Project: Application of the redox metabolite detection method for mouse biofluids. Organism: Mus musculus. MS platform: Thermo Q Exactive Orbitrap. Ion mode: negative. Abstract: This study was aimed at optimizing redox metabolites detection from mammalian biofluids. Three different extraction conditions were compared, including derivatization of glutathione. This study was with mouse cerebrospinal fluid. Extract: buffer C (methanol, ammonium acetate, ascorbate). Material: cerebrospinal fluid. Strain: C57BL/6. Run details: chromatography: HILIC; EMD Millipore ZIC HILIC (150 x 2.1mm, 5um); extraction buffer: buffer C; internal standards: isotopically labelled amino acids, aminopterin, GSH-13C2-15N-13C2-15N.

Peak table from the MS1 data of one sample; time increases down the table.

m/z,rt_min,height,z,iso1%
395.969,14.79,2.8e4,-,-
123.902,14.79,2.7e4,-,-
201.113,14.79,2.4e4,-,-
233.191,14.79,2.0e4,-,-
278.999,14.79,2.0e4,-,-
103.004,14.79,2.0e4,-,-
169.087,14.82,4.2e4,-,-
127.040,14.82,2.9e4,-,-
74.025,14.82,2.1e4,-,-
112.012,14.82,2.1e4,-,-
166.051,14.82,2.0e4,-,-
236.174,14.82,2.0e4,-,-
134.047,14.84,2.9e4,-,-
76.970,14.89,1.9e5,-,-
95.980,14.89,1.1e5,-,-
326.188,14.89,2.8e4,-,-
130.023,14.89,2.4e4,-,-
234.158,14.92,2.8e4,-,-
196.936,14.92,2.0e4,-,-
179.989,14.92,1.9e4,-,-
198.954,14.94,6.7e4,-,-
134.047,14.94,2.8e4,-,-
96.977,14.97,6.4e4,-,-
247.170,14.97,2.0e4,-,-
139.077,14.99,2.5e4,-,-
360.889,14.99,2.2e4,-,-
306.985,14.99,2.2e4,-,-
125.061,15.02,2.0e4,-,-
144.976,15.04,2.4e4,-,-
396.961,15.07,3.8e4,-,-
306.985,15.07,3.2e4,-,-
138.942,15.07,3.1e4,-,-
364.991,15.07,2.4e4,-,-
123.045,15.07,2.1e4,-,-
188.955,15.07,2.0e4,-,-
262.908,15.09,9.9e4,-,-
151.051,15.09,2.6e4,-,-
278.999,15.09,2.4e4,-,-
167.038,15.09,2.3e4,-,-
201.113,15.09,2.0e4,-,-
319.048,15.09,2.0e4,-,-
332.063,15.11,9.6e4,-,-
351.057,15.11,7.5e4,-,-
359.043,15.11,4.6e4,-,-
144.030,15.12,2.6e4,-,-
123.902,15.12,2.4e4,-,-
119.035,15.12,2.2e4,-,-
197.958,15.12,2.2e4,-,-
340.204,15.12,2.0e4,-,-
212.075,15.12,1.9e4,-,-
234.945,15.14,2.0e4,-,-
122.968,15.17,1.4e5,-,-
310.878,15.17,3.8e4,-,-
96.977,15.19,6.0e4,-,-
169.087,15.22,4.2e4,-,-
113.036,15.22,1.9e4,-,-
394.966,15.24,1.5e5,1,16
351.057,15.24,5.8e4,-,-
220.147,15.24,4.3e4,-,-
134.047,15.24,3.2e4,-,-
296.883,15.24,2.5e4,-,-
152.989,15.24,2.3e4,-,-
94.993,15.27,1.8e5,-,-
312.914,15.27,3.3e4,-,-
112.999,15.27,2.7e4,-,-
130.051,15.27,2.0e4,-,-
199.134,15.29,2.3e4,-,-
96.960,15.29,2.1e4,-,-
312.902,15.29,1.9e4,-,-
166.066,15.32,2.1e4,-,-
105.019,15.42,1.4e5,-,-
280.904,15.42,2.8e4,-,-
173.118,15.42,2.0e4,-,-
172.917,15.42,1.9e4,-,-
140.966,15.45,5.2e4,-,-
234.945,15.45,2.2e4,-,-
152.044,15.45,2.0e4,-,-
111.028,15.45,1.9e4,-,-
294.904,15.47,6.1e4,-,-
174.955,15.47,2.3e4,-,-
224.028,15.47,2.1e4,-,-
395.969,15.47,2.0e4,-,-
268.924,15.50,2.5e4,-,-
188.955,15.50,2.1e4,-,-
223.076,15.50,2.0e4,-,-
394.966,15.52,1.5e5,-,-
96.977,15.52,6.7e4,-,-
93.019,15.52,4.2e4,-,-
332.063,15.52,3.7e4,-,-
351.057,15.52,2.4e4,-,-
163.077,15.52,2.0e4,-,-
169.098,15.55,2.0e4,-,-
133.066,15.57,2.4e4,-,-
125.061,15.57,2.3e4,-,-
260.929,15.57,2.1e4,-,-
112.004,15.57,2.0e4,-,-
93.035,15.60,1.8e5,-,-
166.023,15.60,2.7e4,-,-
149.061,15.60,2.7e4,-,-
97.030,15.60,2.1e4,-,-
